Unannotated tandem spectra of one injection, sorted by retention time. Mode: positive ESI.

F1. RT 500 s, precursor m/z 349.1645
173.0955 5
218.2087 4
243.1373 4
257.1538 6
285.1483 7
289.1420 6
303.1213 6
303.1371 6
303.1578 11
303.3445 6
313.1423 4
321.1115 4
321.1477 5
331.1157 5
331.1327 4
331.1513 13
331.1893 5
349.1622 100

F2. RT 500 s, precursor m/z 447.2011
93.0706 4
109.0654 6
135.0809 5
163.0751 6
173.0963 5
187.0756 5
203.1068 5
205.0856 5
220.8211 9
303.3293 6
385.1637 4
389.2513 10
401.1966 7
411.1807 6
429.0975 5
429.1900 11
429.2260 6
447.2000 100

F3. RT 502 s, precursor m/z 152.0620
93.1218 2
106.0736 2
109.1016 1
110.0605 1
110.0683 2
124.0760 3
125.8951 1
128.9867 2
134.0603 2
152.0623 100

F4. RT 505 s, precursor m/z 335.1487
173.0965 4
229.1225 6
243.1378 4
247.1331 4
271.1327 5
275.1281 5
279.1022 3
289.1230 5
289.1433 9
289.1595 4
293.1173 4
307.1337 6
307.1697 4
317.1181 4
317.1385 8
317.1547 4
317.1715 7
335.1478 100

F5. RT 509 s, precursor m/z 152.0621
95.0859 2
96.0812 2
96.0894 2
106.0738 1
109.0650 2
110.0606 3
124.0760 3
124.0840 2
134.0602 2
138.0601 1
152.0623 100

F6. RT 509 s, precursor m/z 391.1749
109.0654 3
149.0962 3
159.0807 4
313.1436 4
327.1589 5
331.0968 4
331.1540 4
345.0771 3
345.1313 4
345.1495 4
345.1697 7
347.1847 4
355.1538 6
355.1904 4
373.1633 10
373.2012 6
373.2228 3
391.1738 100

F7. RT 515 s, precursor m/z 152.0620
67.0548 1
85.8688 1
92.0503 2
94.8825 1
96.0813 2
110.0603 2
124.0760 3
124.0841 3
128.9868 2
137.0599 2
140.8973 1
152.0622 100

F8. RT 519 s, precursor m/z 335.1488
229.1222 5
243.1380 6
271.1328 6
271.1689 5
275.1429 5
289.1224 8
289.1430 12
289.1595 6
289.1798 6
293.1166 6
293.1536 5
307.0968 5
307.1328 7
307.1689 5
317.1176 7
317.1378 11
317.1745 10
335.1474 100

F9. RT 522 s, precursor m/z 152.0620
59.0645 1
67.0010 1
96.0894 2
106.0736 2
110.0605 3
124.0476 2
124.0758 4
128.9868 3
129.9792 1
152.0621 100

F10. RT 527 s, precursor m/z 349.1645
220.2676 5
243.1379 5
257.1537 4
285.1480 6
303.1010 4
303.1220 4
303.1381 6
303.1591 10
303.3350 6
307.1336 4
313.1426 4
321.1116 5
321.1487 4
331.0958 5
331.1332 6
331.1512 14
331.1902 6
349.1633 100

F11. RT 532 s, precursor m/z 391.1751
107.0859 4
135.0805 4
201.0917 4
225.1275 4
299.1638 6
303.3441 4
327.1590 5
331.1526 4
345.0765 5
345.1121 4
345.1687 6
345.1861 5
345.2061 4
363.1593 4
363.1956 5
373.1615 9
373.2010 8
391.1737 100

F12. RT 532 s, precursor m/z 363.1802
173.0961 5
215.1068 6
271.1694 5
289.1588 6
299.1635 8
303.1382 5
303.1593 8
303.3428 7
317.1177 6
317.1380 7
317.1546 6
317.1747 11
321.1480 5
327.1592 5
335.1637 6
345.1122 6
345.1679 13
363.1791 100

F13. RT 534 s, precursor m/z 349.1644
271.1331 6
285.1487 6
289.1232 5
289.1432 5
303.1023 5
303.1386 7
303.1593 9
303.3343 8
307.1333 5
307.1699 5
321.1121 5
321.1493 6
321.1855 5
331.0972 6
331.1332 5
331.1502 11
331.1870 8
349.1636 100

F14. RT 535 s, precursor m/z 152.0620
96.0895 2
106.0736 2
107.0495 2
109.0651 2
110.0604 1
124.0217 3
124.0760 3
124.0840 3
128.9865 2
129.9794 2
134.0602 2
134.1048 2
152.0621 100

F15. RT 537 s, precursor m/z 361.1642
241.1225 3
255.1383 3
273.1482 3
279.1387 3
283.1336 2
297.1482 5
301.1436 3
303.3350 4
315.1230 3
315.1581 6
315.1936 4
325.1443 2
325.1797 3
333.1699 2
343.1177 2
343.1519 7
343.1884 5
361.1635 100

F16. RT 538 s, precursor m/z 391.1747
119.0859 4
135.0808 5
161.0964 5
189.0909 5
201.0912 4
285.1485 4
303.1393 4
313.1430 5
327.1595 5
331.0970 4
331.1530 4
345.1494 5
345.1696 8
355.1545 4
373.1061 5
373.1629 8
373.2017 6
391.1740 100

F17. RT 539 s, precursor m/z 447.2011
95.0862 4
123.0807 5
135.0807 6
149.0967 5
177.0913 4
185.0963 5
191.1067 4
195.1177 4
225.1290 5
239.1067 4
303.3341 9
383.1854 6
401.2001 5
429.0987 6
429.1614 5
429.1935 8
429.2272 5
447.2000 100

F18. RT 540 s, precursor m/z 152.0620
80.0378 1
82.9596 1
86.0258 1
110.0601 2
110.0684 2
110.0969 3
124.0761 4
124.0839 2
124.1121 2
128.9869 2
152.0622 100

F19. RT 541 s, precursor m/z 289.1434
173.0963 3
187.0756 3
187.1118 3
201.0907 3
201.1276 5
215.1068 5
215.1435 4
225.1275 3
229.0865 3
229.1226 8
243.1014 5
243.1383 11
243.1746 5
261.1494 3
271.0965 5
271.1332 10
271.1695 7
289.1427 100

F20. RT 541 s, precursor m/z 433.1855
95.0861 6
119.0857 6
137.0963 6
145.1013 5
151.0756 5
159.1167 10
161.0964 7
173.0963 6
175.0757 8
219.1021 7
303.3422 10
369.1705 6
387.1231 6
387.1788 5
389.2310 5
397.1990 7
415.2120 12
433.1844 100

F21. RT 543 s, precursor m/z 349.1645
109.0652 5
157.1013 5
161.0961 5
275.1433 5
285.1484 7
289.1222 7
289.1432 5
303.1016 6
303.1385 7
303.1585 7
303.1956 7
303.3353 6
321.1120 6
321.1490 8
331.1331 7
331.1510 13
331.1887 9
349.1632 100

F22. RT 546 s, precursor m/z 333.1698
145.1010 3
157.1012 3
213.1270 3
227.1427 4
241.1219 4
255.1009 3
269.1536 5
273.1110 3
273.1476 4
287.1270 4
287.1639 10
303.3315 3
305.1164 4
305.1528 3
315.1216 6
315.1586 13
315.1924 4
333.1681 100

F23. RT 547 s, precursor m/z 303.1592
171.1169 3
187.1122 3
197.1326 4
211.1485 3
215.1072 5
215.1437 3
229.1223 5
239.1432 4
243.1020 5
243.1383 8
257.1176 7
257.1538 12
267.1382 3
275.1627 4
285.1122 5
285.1488 12
285.1850 4
303.1572 100

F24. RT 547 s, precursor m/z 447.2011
119.0861 7
123.0809 6
133.1017 6
135.0806 6
157.1016 5
161.0963 6
173.0969 6
177.0552 5
185.0966 7
217.0864 8
303.3386 8
385.1985 5
401.1957 6
401.2334 6
429.0988 7
429.1904 8
429.2263 8
447.1997 100

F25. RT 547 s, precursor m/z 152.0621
71.9108 1
81.0707 2
83.0497 2
92.0501 1
96.0815 2
124.0760 3
124.1122 2
128.9866 2
134.0602 1
152.0622 100

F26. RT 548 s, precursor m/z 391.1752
189.0910 4
195.1167 5
253.1225 4
267.1386 4
299.1645 4
303.1382 5
303.1578 4
327.1218 4
327.1585 5
327.1951 5
345.1493 5
345.1688 6
345.2056 4
349.1443 4
363.1958 4
373.1606 10
373.2009 8
391.1736 100

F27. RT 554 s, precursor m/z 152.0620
69.9999 1
106.0737 2
110.0686 2
124.0759 4
124.0843 2
129.9790 1
134.0602 3
137.0598 1
152.0622 100

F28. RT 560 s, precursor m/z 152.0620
81.0706 2
96.0813 1
118.0217 1
124.0220 2
124.0758 2
128.9871 1
129.9791 2
144.8585 1
152.0622 100

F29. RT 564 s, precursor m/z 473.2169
109.0653 6
121.1013 6
135.0808 6
147.1171 6
149.0959 6
161.0959 6
163.0756 5
173.0959 6
175.0752 5
189.1279 6
303.3359 9
409.1992 6
427.2113 7
429.1883 5
455.1694 9
455.2055 13
455.2416 14
473.2146 100

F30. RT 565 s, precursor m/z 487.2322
119.0861 6
121.1016 6
145.1011 5
161.0964 6
175.1122 7
183.1173 6
185.0960 6
199.1117 5
215.1065 7
243.1021 6
303.3351 9
423.1811 5
423.2523 6
451.2123 5
469.1865 9
469.2211 12
469.2575 9
487.2306 100

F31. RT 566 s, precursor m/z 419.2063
135.0805 5
137.0961 5
145.1012 6
173.0964 5
175.0753 5
175.1117 5
187.1117 6
189.0916 5
289.1224 5
303.3351 9
341.1752 5
373.2009 7
383.1868 5
401.1045 5
401.1363 6
401.1984 7
401.2310 5
419.2052 100

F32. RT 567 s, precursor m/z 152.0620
75.9593 1
80.0506 1
81.1148 2
106.0738 2
110.0606 2
110.1049 3
124.0397 2
124.0760 4
124.1204 3
128.9867 3
129.9796 2
134.1047 5
137.0918 4
146.9747 2
152.0622 100

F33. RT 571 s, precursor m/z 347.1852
185.0958 3
199.1116 3
217.1213 3
227.1062 3
255.1375 3
259.1688 3
269.1528 3
283.1684 4
287.1634 4
301.1427 5
301.1795 11
303.3278 3
311.1631 3
319.1322 4
319.1685 4
329.1354 6
329.1738 13
347.1836 100

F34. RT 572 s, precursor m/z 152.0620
72.9043 2
81.0704 3
110.0604 2
110.1045 2
113.8607 2
124.0760 4
124.1205 2
128.9866 2
129.9794 2
134.0605 2
134.1048 4
137.0915 2
152.0622 100

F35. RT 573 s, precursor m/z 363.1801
221.1789 5
229.1216 5
235.1472 5
275.1055 5
275.1426 5
289.1219 5
299.1633 7
303.1574 6
303.3324 6
317.1151 6
317.1533 5
317.1731 5
335.1261 5
335.1628 5
345.1467 6
345.1652 12
345.2044 5
363.1774 100

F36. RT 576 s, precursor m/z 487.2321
107.0496 5
107.0859 6
119.0858 5
135.0805 7
171.1167 5
179.0707 6
189.0908 5
213.0913 5
217.1225 6
229.1226 6
303.3402 10
441.2265 7
451.2114 5
451.2468 5
469.1881 6
469.2219 13
469.2580 13
487.2306 100

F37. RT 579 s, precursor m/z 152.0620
99.0654 1
106.0736 2
109.8476 2
110.0604 3
110.0680 2
111.9683 2
124.0759 3
124.0841 2
128.9863 2
129.9788 2
134.0677 2
152.0621 100

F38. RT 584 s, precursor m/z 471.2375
95.0861 4
109.0653 4
121.0650 4
159.1168 4
161.0964 4
165.0914 4
189.1278 4
303.3252 5
303.3451 8
407.1873 4
407.2216 4
425.1950 4
425.2307 5
427.2456 4
453.1898 8
453.2273 8
453.2642 5
471.2366 100

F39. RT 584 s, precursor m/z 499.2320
123.0808 4
145.1013 4
159.1167 5
185.0966 3
291.1019 4
303.3322 7
309.1493 4
409.2006 4
435.2541 5
437.2314 4
453.2268 6
455.2404 5
463.1751 4
463.2497 4
481.1860 7
481.2216 8
481.2589 10
499.2312 100

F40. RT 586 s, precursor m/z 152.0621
55.9640 2
118.0630 2
124.0761 3
129.9790 2
134.0603 3
142.9603 2
152.0622 100

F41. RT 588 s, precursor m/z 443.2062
119.0858 3
123.0809 3
175.0752 3
189.0915 3
247.1324 3
303.3296 3
303.3466 3
379.2263 3
381.2035 3
397.1633 3
397.2026 3
397.2373 3
399.1790 4
425.1607 4
425.1949 8
425.2321 8
425.2657 3
443.2044 100

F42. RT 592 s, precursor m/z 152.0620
54.0112 2
57.9808 2
69.0704 2
81.0706 2
95.0861 2
96.0813 2
99.0360 2
110.0604 4
120.0446 2
124.0761 4
124.0842 2
124.1206 3
128.9865 2
129.9795 2
152.0622 100

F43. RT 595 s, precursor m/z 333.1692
119.0859 3
161.0962 4
163.1120 3
175.1122 3
218.2583 6
227.1435 5
255.1383 3
259.1699 3
269.1543 5
273.1489 4
287.1646 9
287.2010 4
291.1384 4
303.3290 5
305.1540 4
315.1574 9
315.1951 8
333.1689 100

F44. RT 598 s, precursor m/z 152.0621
52.9122 2
110.0602 3
124.0760 4
124.0841 4
129.9790 2
152.0622 100

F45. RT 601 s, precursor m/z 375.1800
121.1017 3
133.1016 3
149.0965 3
173.0962 3
283.1697 3
303.3378 6
315.1390 3
315.1579 4
315.1964 4
329.1369 3
329.1553 3
329.1740 7
329.2117 5
339.1953 3
347.1271 3
357.1693 6
357.2063 5
375.1790 100

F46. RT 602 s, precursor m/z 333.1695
123.0807 4
175.1119 4
189.1275 4
220.0900 5
227.1065 4
269.1536 5
273.1480 5
287.1273 4
287.1439 5
287.1643 10
287.2003 7
291.1380 5
303.3396 6
305.1178 4
305.1539 6
315.1560 9
315.1939 9
333.1685 100

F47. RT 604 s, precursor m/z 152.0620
70.0849 2
96.0810 2
101.9642 2
110.0607 3
110.0684 2
110.1052 2
117.1130 2
124.0476 2
124.0759 3
124.0841 3
124.1206 2
128.9868 4
134.1049 3
141.0399 2
152.0622 100

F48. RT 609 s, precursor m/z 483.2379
161.0968 4
173.0965 6
187.1116 4
211.1120 3
237.1277 3
253.1216 3
303.3275 3
303.3453 6
437.2324 6
437.2659 5
439.2117 4
439.2456 4
447.2161 4
455.2412 3
465.1900 6
465.2276 8
465.2648 6
483.2364 100

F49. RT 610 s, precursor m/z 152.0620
85.8797 2
89.0834 2
96.0894 3
104.0500 2
124.0760 5
124.0843 4
128.9868 3
129.9792 2
148.1099 2
152.0622 100

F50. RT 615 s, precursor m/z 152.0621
106.0739 2
110.0603 2
111.9688 4
124.0761 4
128.9866 2
134.0601 3
146.9804 2
152.0622 100

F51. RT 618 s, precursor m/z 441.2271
149.0966 2
161.0959 4
171.1169 3
175.1118 3
197.0963 3
199.1122 3
227.1071 3
303.3349 4
381.2050 3
395.1848 5
395.2234 4
395.2587 4
397.1995 4
405.2047 3
423.1801 6
423.2163 7
423.2526 7
441.2257 100

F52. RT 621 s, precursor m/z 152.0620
56.8895 2
63.9513 2
69.9436 2
71.9299 2
82.0740 2
111.9691 2
124.0762 3
124.0844 2
129.9793 2
134.0603 2
152.0623 100

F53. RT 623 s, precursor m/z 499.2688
99.0442 5
119.0857 7
133.1014 6
161.0964 5
163.0759 5
173.1329 6
175.1117 7
205.0848 5
215.1067 5
303.3439 8
439.2130 5
453.2265 6
453.2625 6
455.2397 8
463.2465 8
481.2216 10
481.2579 13
499.2671 100

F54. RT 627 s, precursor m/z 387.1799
68.0250 2
105.0704 100
121.0651 3
123.0809 3
171.1177 2
187.1122 2
189.0907 3
195.1148 2
217.9417 9
257.1521 3
303.3300 9
303.3515 4
327.1943 4
341.1740 3
341.2109 4
369.1683 4
369.2057 4
387.1786 54

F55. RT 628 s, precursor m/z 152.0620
51.0577 2
69.9434 2
81.0018 2
107.0494 2
110.0603 3
124.0396 2
124.0761 3
124.0835 2
124.1202 2
128.9864 2
129.9791 3
134.0603 3
146.9741 2
149.9542 2
152.0621 100

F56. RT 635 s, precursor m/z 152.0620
51.9176 2
77.0100 2
93.0664 2
96.0816 2
110.0605 2
112.9269 2
124.0761 4
124.0839 3
129.9795 3
152.0622 100

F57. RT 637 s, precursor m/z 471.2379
107.0859 5
119.0859 4
121.1013 4
139.0757 3
145.1012 5
159.1167 4
175.1118 4
203.1065 3
213.1264 3
303.3307 5
327.1562 3
425.2317 5
427.2438 4
435.2163 4
435.2525 4
453.2254 8
453.2631 9
471.2354 100

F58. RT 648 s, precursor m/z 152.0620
53.0142 2
64.0845 2
107.0497 2
124.0760 3
139.0742 2
152.0622 100

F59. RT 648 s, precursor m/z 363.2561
95.0861 53
161.0964 43
263.2375 47
275.1434 52
289.1589 55
303.1394 43
303.3438 64
307.1338 42
317.1191 42
317.1541 53
317.1901 43
321.1490 54
321.1848 51
335.1641 57
335.2007 53
345.1126 43
345.1502 100
345.1856 81

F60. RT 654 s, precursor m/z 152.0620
85.0035 3
110.0603 4
110.1052 3
124.0843 3
124.1123 3
134.0600 3
143.0927 2
152.0622 100

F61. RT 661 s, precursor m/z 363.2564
69.0707 68
83.0862 72
95.0862 93
97.1019 72
109.1015 59
119.0861 55
121.1013 43
123.1171 44
275.1429 44
303.1393 62
303.3302 46
317.1901 68
321.1499 59
321.1845 46
345.1482 100
345.1851 73
345.2458 51
363.2563 57

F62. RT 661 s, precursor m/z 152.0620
71.0867 2
79.0776 2
82.0545 3
110.0604 7
119.9436 3
124.0760 5
124.0840 4
134.0605 3
142.9594 2
146.0343 2
152.0622 100

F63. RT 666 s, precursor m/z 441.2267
95.0861 3
107.0863 2
121.1018 3
133.1013 3
135.1173 2
149.0965 4
161.0961 2
185.1320 2
231.1388 3
303.3457 4
325.1791 3
381.2054 2
395.2234 4
395.2580 3
397.2369 5
423.2175 6
423.2538 6
441.2260 100

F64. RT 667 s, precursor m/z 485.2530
55.0550 4
63.8991 4
81.0706 5
123.1174 4
148.1939 4
159.1172 5
175.1117 7
219.8912 13
229.1229 4
245.1546 4
264.7176 4
303.3263 8
303.3467 7
349.8720 4
439.2832 7
467.2434 9
467.2800 7
485.2508 100

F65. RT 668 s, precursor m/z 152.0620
70.8899 2
70.9777 3
85.0289 3
107.0445 2
124.0761 6
134.0602 3
137.1661 3
142.9598 3
146.9748 3
152.0622 100

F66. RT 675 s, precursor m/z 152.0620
69.9435 3
93.1122 2
110.0603 3
123.0443 4
124.0392 3
124.0477 9
124.0763 7
152.0622 100

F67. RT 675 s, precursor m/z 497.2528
64.0589 2
107.0859 4
110.9551 2
124.9975 2
133.0650 3
163.1117 3
173.0966 3
175.1119 3
303.3385 7
363.2309 4
363.7913 2
451.2487 3
453.2600 5
479.2426 5
479.2776 6
485.9343 2
493.8924 2
497.2505 100

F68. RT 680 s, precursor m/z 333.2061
95.0860 4
175.1129 5
249.1278 5
269.1905 4
273.1644 5
277.1225 7
287.2006 5
291.1378 8
303.3360 7
305.1179 5
305.1543 10
305.1902 5
315.1384 6
315.1758 6
315.1955 7
318.1248 5
318.1610 4
333.2052 100

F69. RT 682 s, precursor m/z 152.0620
81.0534 3
110.0607 3
124.0760 3
134.0603 3
134.1047 3
146.9749 3
152.0622 100

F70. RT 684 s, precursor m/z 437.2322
95.0861 2
119.0863 2
133.1013 2
159.1170 3
161.0969 2
173.1328 2
187.1119 2
197.1330 3
223.9019 3
225.1279 2
303.3325 4
377.2117 3
391.2271 4
391.2648 2
419.1822 3
419.2214 6
419.2583 5
437.2308 100

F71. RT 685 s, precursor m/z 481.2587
123.0809 3
137.0964 2
149.0965 4
151.0229 2
171.1172 3
196.8548 2
224.7428 3
281.1900 3
303.3361 7
314.0777 3
389.2096 3
435.2524 4
435.2871 2
437.2670 5
463.2124 5
463.2480 7
463.2826 5
481.2567 100

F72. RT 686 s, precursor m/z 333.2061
249.1271 6
263.1432 6
273.1272 6
273.1647 5
277.1223 6
287.1805 6
287.2004 6
291.1389 5
291.1750 5
303.3299 12
303.3509 6
305.1160 5
305.1534 8
305.1905 8
315.1389 8
315.1757 7
315.1960 9
333.2050 100

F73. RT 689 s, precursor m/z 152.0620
71.0217 3
81.0707 3
89.0560 3
110.0602 4
124.0479 4
124.0759 9
141.8784 3
152.0622 100

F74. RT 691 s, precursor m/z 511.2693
74.8752 4
97.0655 3
105.9723 3
133.1018 5
157.1015 4
186.1960 3
187.1120 3
187.1485 4
205.1588 4
219.1347 4
233.1535 4
303.3316 6
366.0724 4
367.1535 7
421.2007 4
493.2565 10
493.2932 4
511.2667 100

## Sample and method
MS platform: Orbitrap QExactive HF
Preparation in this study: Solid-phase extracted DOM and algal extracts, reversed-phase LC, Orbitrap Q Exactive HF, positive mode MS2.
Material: Suwannee River NOM reference standard
Run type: standard
Title: DOM Interlab-LCMS 2021 - lab15
Repository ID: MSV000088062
